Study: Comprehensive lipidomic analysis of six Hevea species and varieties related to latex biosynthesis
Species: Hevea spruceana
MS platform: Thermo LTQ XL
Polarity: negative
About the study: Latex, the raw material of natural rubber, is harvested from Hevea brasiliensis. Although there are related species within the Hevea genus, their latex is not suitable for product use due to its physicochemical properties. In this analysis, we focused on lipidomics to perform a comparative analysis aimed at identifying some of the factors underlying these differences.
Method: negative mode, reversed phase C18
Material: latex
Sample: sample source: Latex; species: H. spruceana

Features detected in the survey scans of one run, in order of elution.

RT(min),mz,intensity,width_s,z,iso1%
22.38,924.7,2.2e4,17,-,-
22.38,941.7,6.4e3,16,1,66
22.52,765.6,4.3e3,16,-,-
22.59,543.0,5.1e3,38,-,-
22.66,1247.8,6.0e3,18,-,-
22.71,881.7,8.7e3,16,1,64
22.71,718.6,6.0e3,10,-,-
22.71,728.6,5.8e3,12,1,53
22.71,682.6,5.2e3,10,-,-
22.71,425.1,4.9e3,287,-,-
22.71,976.7,2.2e3,7,-,-
22.77,745.6,5.6e3,12,-,-
22.92,233.2,7.0e3,80,-,-
22.99,883.7,6.1e4,17,1,58
22.99,873.6,2.1e4,17,1,56
22.99,900.7,1.2e4,17,-,-
23.06,917.7,4.8e3,24,-,-
23.06,543.1,4.2e3,45,-,-
23.06,1146.0,2.8e3,170,-,-
23.13,1053.8,1.5e4,21,1,55
23.13,1262.7,2.5e3,24,-,-
23.19,926.7,1.5e4,19,1,65
23.19,943.7,6.5e3,17,-,-
23.26,250.2,2.5e3,46,-,-
23.31,1249.9,8.4e3,26,1,82
23.35,916.7,2.9e3,21,-,-
23.46,486.3,2.8e3,38,-,-
23.46,1002.3,2.6e3,48,-,-
23.56,859.7,3.1e4,13,1,52
23.56,849.6,1.1e4,13,1,46
23.63,685.2,3.9e3,36,-,-
23.70,875.7,1.8e4,16,1,61
23.70,1029.8,8.4e3,21,1,62
23.77,885.7,5.7e4,24,1,55
23.77,903.7,3.6e3,29,-,-
23.77,729.2,3.0e3,86,-,-
23.83,1055.8,2.0e4,28,1,68
23.97,928.7,4.1e4,16,1,61
23.97,945.7,1.7e4,12,-,-
23.97,918.7,1.0e4,25,-,-
23.97,947.7,3.6e3,21,-,-
23.97,638.2,3.0e3,52,-,-
23.97,214.7,1.2e3,37,-,-
24.04,1268.9,4.0e3,33,-,-
24.04,1241.8,3.9e3,16,1,95
24.04,250.1,2.8e3,74,-,-
24.04,807.3,1.7e3,33,-,-
24.11,1251.9,2.0e4,25,1,82
24.18,1078.3,2.1e3,45,-,-
24.31,885.7,2.0e4,21,-,-
24.31,1031.8,9.1e3,21,1,82
24.31,517.1,3.3e3,78,-,-
24.38,880.4,2.0e3,37,-,-
24.38,1163.1,1.5e3,25,-,-
24.52,877.7,3.3e4,25,1,64
24.52,1057.8,2.3e4,25,1,65
24.59,887.7,1.1e5,25,1,55
24.59,904.7,1.1e4,16,1,50
24.59,1228.9,5.7e3,16,-,-
24.59,486.3,2.8e3,29,-,-
24.66,1244.9,3.8e3,25,-,-
24.72,1253.9,2.0e4,21,1,68
24.72,1270.9,6.2e3,16,-,-
24.79,1087.8,1.0e4,20,1,64
24.94,250.2,2.3e3,48,-,-
24.99,925.2,2.6e3,35,-,-
24.99,1262.7,2.5e3,86,-,-
25.01,1033.8,1.1e4,15,1,52
25.06,637.1,6.3e3,318,-,-
25.13,1059.8,1.8e4,19,1,66
25.13,714.2,1.1e4,101,-,-
25.13,1129.3,7.4e3,168,-,-
25.25,233.2,7.7e3,133,-,-
25.32,1063.8,4.7e3,25,-,-
25.32,1077.3,3.1e3,96,-,-
25.38,1255.9,1.9e4,20,1,77
25.38,1245.9,4.7e3,16,-,-
25.38,685.2,4.0e3,88,-,-
25.38,715.2,3.9e3,31,-,-
25.38,503.1,2.0e3,36,-,-
25.45,1089.8,2.5e4,21,1,64
25.45,1107.8,3.7e3,16,-,-
25.45,1080.8,3.6e3,28,-,-
25.52,517.1,3.6e3,50,-,-
25.59,807.2,2.2e3,32,-,-
25.78,1061.8,8.5e3,15,1,48
25.85,638.2,2.9e3,24,-,-
25.92,1257.9,1.1e4,12,-,-
25.98,1065.8,1.1e4,16,-,-
26.05,1091.8,2.4e4,21,1,80
26.05,1108.8,7.6e3,16,-,-
26.05,1082.8,5.4e3,16,-,-
26.12,1146.0,2.8e3,161,-,-
26.12,219.8,2.2e3,53,-,-
26.26,1262.7,2.3e3,65,-,-
26.26,1163.1,1.8e3,25,-,-
26.53,250.2,3.2e3,81,-,-
26.60,503.1,2.9e3,48,-,-
26.67,1093.8,2.7e4,16,1,63
26.67,1110.8,9.1e3,16,-,-
26.67,1083.8,5.9e3,16,1,87
26.67,581.0,2.4e3,32,-,-
26.74,1154.9,4.2e3,16,-,-
26.74,715.2,3.1e3,24,-,-
26.81,637.1,5.3e3,103,-,-
26.86,593.2,1.4e4,391,-,-
26.93,881.2,1.4e4,134,-,-
27.00,261.9,2.5e3,86,-,-
27.06,1003.3,2.4e3,49,-,-
27.13,1095.9,1.4e4,17,1,61
27.34,250.2,2.8e3,37,-,-
27.48,807.2,2.7e3,29,-,-
27.55,485.3,1.1e4,202,-,-
27.55,685.2,5.7e3,147,-,-
27.76,1517.1,6.9e3,25,-,-
27.76,711.2,2.2e3,50,-,-
27.83,792.2,2.4e3,98,-,-
27.89,233.1,6.6e3,33,-,-
28.03,1518.1,6.2e3,37,-,-
28.03,1536.1,3.4e3,21,-,-
28.03,1093.3,3.2e3,33,-,-
28.03,1508.1,2.5e3,21,-,-
28.17,1079.3,3.0e3,33,-,-
28.24,926.2,5.0e3,262,-,-
28.24,517.1,5.0e3,204,-,-
28.24,686.2,3.7e3,46,-,-
28.24,261.9,3.3e3,73,-,-
28.24,697.2,2.2e3,44,-,-
28.31,805.2,2.2e4,269,-,-
28.31,250.2,2.7e3,41,-,-
28.38,789.2,4.0e4,550,1,52
28.38,713.2,3.5e4,440,-,-
28.38,593.2,2.0e4,254,-,-
28.38,485.3,1.3e4,54,1,38
28.38,715.2,4.7e3,237,-,-
28.38,807.2,4.5e3,156,-,-
28.45,881.2,1.9e4,216,-,-
28.45,852.2,2.6e3,57,-,-
28.52,295.0,2.3e3,37,-,-
28.59,631.0,2.6e3,73,-,-
28.64,1001.3,1.2e4,185,-,-
28.64,1003.3,3.4e3,180,-,-
28.84,233.2,6.4e3,44,-,-
28.84,1064.3,3.2e3,131,-,-
28.84,868.2,2.0e3,25,-,-
28.91,249.1,1.6e4,193,-,-
28.98,1077.3,5.5e3,229,-,-
28.98,425.1,5.4e3,337,-,-
28.98,1146.0,2.8e3,139,-,-
28.98,865.2,2.3e3,25,-,-
29.05,581.0,3.2e3,107,-,-
29.12,806.2,1.1e4,346,-,-
29.12,883.2,4.2e3,238,-,-
29.12,944.2,3.4e3,255,-,-
29.12,1106.1,3.2e3,235,-,-
29.18,485.3,1.3e4,110,-,-
29.18,233.1,5.5e3,33,-,-
29.25,503.1,3.0e3,140,-,-
29.25,263.9,2.3e3,52,-,-
29.32,882.2,1.3e4,301,-,-
29.39,711.2,2.4e3,37,-,-
29.59,925.2,7.6e3,185,-,-
29.66,792.2,2.6e3,45,-,-
29.66,250.2,2.5e3,29,-,-
29.73,789.2,2.9e4,37,-,-
29.94,805.2,1.9e4,61,-,-
29.94,685.2,5.0e3,116,-,-
29.94,486.3,3.6e3,50,-,-
29.94,631.0,2.9e3,45,-,-
30.15,714.2,1.8e4,338,-,-
30.15,1002.3,6.9e3,226,-,-
30.15,594.2,6.6e3,314,-,-
30.22,1078.3,4.4e3,225,1,54
30.28,792.2,2.5e3,21,-,-
30.28,461.4,1.9e3,37,-,-
30.35,226.9,3.9e3,120,-,-
30.42,261.9,3.9e3,74,-,-
30.42,263.9,2.7e3,21,-,-
30.49,531.0,2.1e3,50,-,-
30.63,219.9,2.5e3,22,-,-
30.70,637.2,7.5e3,73,1,50
30.70,295.0,3.2e3,51,-,-
30.75,729.2,2.2e3,38,-,-
30.83,686.2,2.9e3,21,-,-
30.89,789.2,2.7e4,62,1,58
30.95,501.1,1.3e4,260,-,-
31.17,1129.3,7.6e3,302,-,-
31.23,254.8,1.6e3,13,-,-
31.26,502.1,4.8e3,161,-,-
31.26,1262.7,2.5e3,11,-,-
31.26,642.1,1.9e3,9,-,-
31.29,316.9,8.0e3,19,-,-
31.29,384.9,3.1e3,26,-,-
31.45,1146.0,2.8e3,31,-,-
31.48,1129.3,7.3e3,28,-,-
31.52,249.1,1.3e4,3,-,-
31.52,233.2,6.5e3,117,-,-
31.56,1106.1,3.0e3,25,-,-
31.59,1262.7,2.5e3,9,-,-
31.60,425.1,3.2e3,39,-,-
